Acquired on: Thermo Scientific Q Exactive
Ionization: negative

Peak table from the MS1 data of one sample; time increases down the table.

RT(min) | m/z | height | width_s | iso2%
9.98 | 125.899 | 2.3e4 | 86 | -
9.98 | 307.893 | 1.3e4 | 49 | -
9.98 | 76.012 | 1.2e4 | 19 | -
9.98 | 286.891 | 1.2e4 | 43 | -
9.98 | 285.272 | 1.0e4 | 21 | -
10.01 | 346.929 | 3.7e4 | 81 | -
10.01 | 87.020 | 3.7e4 | 44 | -
10.01 | 236.992 | 2.7e4 | 83 | -
10.01 | 444.964 | 2.2e4 | 52 | -
10.01 | 302.948 | 1.4e4 | 87 | -
10.01 | 323.021 | 1.2e4 | 28 | -
10.01 | 193.108 | 1.1e4 | 16 | -
10.01 | 325.942 | 9.8e3 | 15 | -
10.01 | 74.988 | 8.1e3 | 21 | -
10.03 | 338.999 | 3.8e4 | 53 | -
10.03 | 362.961 | 3.1e4 | 69 | -
10.03 | 267.900 | 2.0e4 | 50 | -
10.03 | 248.961 | 1.3e4 | 105 | -
10.03 | 133.077 | 1.1e4 | 13 | -
10.06 | 328.880 | 4.5e4 | 78 | -
10.06 | 283.029 | 4.0e4 | 49 | -
10.06 | 219.007 | 3.9e4 | 28 | -
10.06 | 304.918 | 3.7e4 | 83 | -
10.06 | 264.926 | 3.7e4 | 96 | -
10.06 | 214.985 | 2.5e4 | 83 | -
10.06 | 404.971 | 1.8e4 | 53 | -
10.06 | 157.994 | 1.8e4 | 89 | -
10.06 | 218.999 | 1.8e4 | 44 | -
10.06 | 177.967 | 1.6e4 | 57 | -
10.06 | 316.979 | 1.5e4 | 31 | -
10.06 | 238.994 | 1.4e4 | 22 | -
10.06 | 83.050 | 1.3e4 | 19 | -
10.06 | 153.031 | 1.3e4 | 106 | -
10.06 | 127.897 | 1.3e4 | 40 | -
10.06 | 387.027 | 1.2e4 | 38 | -
10.06 | 155.046 | 1.1e4 | 28 | -
10.06 | 344.854 | 1.0e4 | 19 | -
10.06 | 126.020 | 9.0e3 | 7 | -
10.08 | 322.968 | 5.5e4 | 77 | -
10.08 | 134.865 | 2.5e4 | 44 | -
10.08 | 283.932 | 1.6e4 | 260 | -
10.08 | 134.866 | 1.5e4 | 71 | -
10.08 | 124.984 | 1.2e4 | 29 | -
10.08 | 139.076 | 1.2e4 | 99 | -
10.08 | 239.129 | 1.0e4 | 10 | -
10.08 | 373.865 | 9.5e3 | 15 | -
10.08 | 200.934 | 9.4e3 | 13 | -
10.08 | 174.919 | 9.3e3 | 12 | -
10.11 | 156.943 | 5.1e4 | 59 | -
10.11 | 132.868 | 4.2e4 | 53 | -
10.11 | 179.035 | 2.7e4 | 10 | -
10.11 | 147.947 | 1.3e4 | 149 | -
10.11 | 187.010 | 1.2e4 | 6 | -
10.13 | 220.996 | 5.8e4 | 52 | -
10.13 | 202.988 | 3.5e4 | 52 | -
10.13 | 381.010 | 3.2e4 | 50 | -
10.13 | 386.922 | 1.8e4 | 78 | -
10.13 | 98.967 | 1.4e4 | 28 | -
10.13 | 434.844 | 1.3e4 | 31 | -
10.13 | 238.889 | 1.3e4 | 25 | -
10.13 | 177.040 | 1.3e4 | 86 | -
10.13 | 306.898 | 1.2e4 | 50 | -
10.13 | 225.062 | 1.1e4 | 19 | -
10.15 | 262.908 | 5.3e4 | 72 | -
10.15 | 132.030 | 3.4e4 | 19 | -
10.15 | 158.989 | 2.9e4 | 217 | -
10.15 | 394.852 | 2.6e4 | 69 | -
10.15 | 288.887 | 2.2e4 | 50 | -
10.15 | 246.930 | 2.1e4 | 68 | -
10.15 | 305.023 | 1.8e4 | 50 | -
10.15 | 365.032 | 1.7e4 | 32 | -
10.15 | 350.888 | 1.6e4 | 32 | -
10.15 | 421.003 | 1.4e4 | 52 | -
10.15 | 486.974 | 1.4e4 | 44 | -
10.15 | 463.013 | 1.3e4 | 18 | -
10.15 | 140.998 | 9.4e3 | 13 | -
10.18 | 163.061 | 1.8e4 | 41 | -
10.18 | 196.936 | 1.8e4 | 72 | -
10.18 | 410.988 | 1.7e4 | 102 | -
10.18 | 241.018 | 1.4e4 | 71 | -
10.18 | 410.883 | 1.3e4 | 38 | -
10.18 | 139.051 | 1.3e4 | 164 | -
10.18 | 167.035 | 1.2e4 | 25 | -
10.20 | 159.015 | 5.8e4 | 72 | -
10.20 | 122.994 | 3.2e4 | 28 | -
10.20 | 146.046 | 1.9e4 | 10 | -
10.20 | 199.061 | 1.7e4 | 21 | -
10.20 | 180.958 | 1.5e4 | 80 | -
10.20 | 312.941 | 1.4e4 | 22 | -
10.20 | 79.004 | 1.4e4 | 19 | -
10.23 | 250.940 | 3.9e4 | 135 | -
10.23 | 266.905 | 1.5e4 | 44 | -
10.23 | 181.087 | 1.4e4 | 59 | -
10.25 | 201.113 | 4.9e4 | 10 | -
10.25 | 228.958 | 4.8e4 | 27 | -
10.25 | 96.960 | 3.0e4 | 10 | -
10.25 | 334.923 | 2.2e4 | 93 | -
10.25 | 141.030 | 1.6e4 | 50 | -
10.28 | 105.019 | 4.8e4 | 15 | -
10.28 | 217.108 | 3.4e4 | 10 | -
10.28 | 185.046 | 1.5e4 | 22 | -
10.28 | 135.031 | 1.5e4 | 45 | -
10.28 | 231.124 | 1.4e4 | 12 | -
10.28 | 259.119 | 1.3e4 | 80 | -
10.28 | 219.088 | 1.1e4 | 9 | -
10.28 | 242.176 | 1.0e4 | 16 | -
10.30 | 100.926 | 2.1e4 | 16 | -
10.30 | 272.884 | 1.6e4 | 12 | -
10.30 | 213.077 | 1.4e4 | 105 | -
10.30 | 203.093 | 1.4e4 | 70 | -
10.30 | 231.088 | 1.4e4 | 9 | -
10.30 | 178.903 | 1.4e4 | 19 | -
10.30 | 83.050 | 1.3e4 | 47 | -
10.30 | 160.936 | 1.2e4 | 9 | -
10.30 | 159.030 | 1.2e4 | 12 | -
10.30 | 161.036 | 1.1e4 | 21 | -
10.30 | 160.949 | 1.0e4 | 9 | -
10.30 | 178.051 | 9.5e3 | 44 | -
10.33 | 195.906 | 4.5e4 | 13 | -
10.33 | 118.927 | 3.9e4 | 12 | -
10.33 | 158.939 | 2.8e4 | 12 | -
10.33 | 192.911 | 1.9e4 | 13 | -
10.33 | 220.914 | 1.9e4 | 12 | -
10.33 | 186.114 | 1.2e4 | 28 | -
10.33 | 316.890 | 1.1e4 | 10 | -
10.33 | 127.051 | 8.8e3 | 25 | -
10.35 | 136.892 | 4.5e4 | 15 | -
10.35 | 189.077 | 3.6e4 | 12 | -
10.35 | 215.056 | 1.3e4 | 9 | -
10.35 | 111.082 | 1.1e4 | 6 | -
10.38 | 298.943 | 1.8e4 | 52 | -
10.38 | 135.895 | 1.6e4 | 12 | -
10.38 | 225.062 | 8.9e3 | 33 | -
10.40 | 89.052 | 2.6e4 | 34 | -
10.40 | 244.875 | 1.1e4 | 9 | -
10.47 | 124.007 | 3.0e4 | 15 | -
10.47 | 222.991 | 1.4e4 | 145 | -
10.47 | 145.014 | 1.3e4 | 24 | -
10.47 | 158.956 | 1.3e4 | 145 | -
10.47 | 88.049 | 1.3e4 | 145 | -
10.47 | 255.103 | 1.2e4 | 34 | -
10.47 | 251.148 | 8.7e3 | 10 | -
10.47 | 548.016 | 8.5e3 | 9 | -
10.50 | 185.963 | 1.9e4 | 123 | -
10.50 | 239.202 | 1.1e4 | 27 | -
10.52 | 258.921 | 4.5e4 | 158 | -
10.52 | 97.041 | 1.4e4 | 86 | -
10.52 | 205.160 | 1.3e4 | 93 | -
10.52 | 197.118 | 1.2e4 | 31 | -
10.52 | 126.996 | 1.1e4 | 18 | -
10.52 | 239.129 | 1.0e4 | 33 | -
10.52 | 175.996 | 1.0e4 | 9 | -
10.55 | 223.083 | 2.3e4 | 16 | -
10.55 | 120.057 | 1.4e4 | 28 | -
10.55 | 117.004 | 1.2e4 | 22 | -
10.55 | 140.035 | 9.4e3 | 28 | -
10.55 | 148.973 | 8.7e3 | 33 | -
10.57 | 298.914 | 3.9e4 | 151 | -
10.57 | 100.040 | 1.3e4 | 21 | -
10.57 | 421.227 | 1.2e4 | 15 | -
10.57 | 82.041 | 1.1e4 | 19 | -
10.60 | 312.172 | 1.4e4 | 121 | -
10.60 | 289.891 | 9.3e3 | 30 | -
10.62 | 232.976 | 4.7e4 | 9 | -
10.62 | 420.855 | 1.3e4 | 30 | -
10.62 | 279.961 | 1.1e4 | 48 | -
10.62 | 134.036 | 9.7e3 | 53 | -
10.62 | 223.919 | 7.5e3 | 13 | -
10.65 | 343.899 | 1.3e4 | 74 | -
10.65 | 222.937 | 1.2e4 | 9 | -
10.65 | 167.035 | 8.2e3 | 16 | -
10.67 | 156.944 | 1.2e4 | 18 | -
10.67 | 158.090 | 1.0e4 | 13 | -
10.67 | 302.948 | 8.7e3 | 10 | -
10.70 | 360.889 | 2.2e4 | 150 | -
10.70 | 215.129 | 1.0e4 | 33 | -
10.70 | 118.970 | 1.0e4 | 10 | -
10.70 | 161.036 | 9.0e3 | 31 | -
10.72 | 154.941 | 1.8e4 | 28 | -
10.72 | 246.898 | 1.3e4 | 82 | -
10.72 | 275.936 | 1.3e4 | 77 | -
10.72 | 188.966 | 1.1e4 | 68 | -
10.72 | 183.139 | 1.1e4 | 48 | -
10.72 | 315.254 | 1.0e4 | 40 | -
10.72 | 260.929 | 9.4e3 | 10 | -
10.72 | 331.959 | 9.2e3 | 10 | -
10.72 | 156.067 | 9.0e3 | 19 | -
10.72 | 229.145 | 8.7e3 | 13 | -
10.75 | 140.978 | 1.9e4 | 138 | -
10.75 | 87.003 | 1.1e4 | 39 | -
10.75 | 218.976 | 1.0e4 | 45 | -
10.75 | 182.046 | 1.0e4 | 52 | -
10.75 | 282.911 | 9.9e3 | 27 | -
10.75 | 140.986 | 8.2e3 | 6 | -
10.77 | 168.981 | 1.1e4 | 27 | -
10.77 | 311.296 | 1.1e4 | 9 | -
10.77 | 121.021 | 1.0e4 | 27 | -
10.77 | 258.976 | 9.4e3 | 56 | -
10.80 | 147.020 | 9.4e3 | 18 | -
10.80 | 73.049 | 7.3e3 | 15 | -
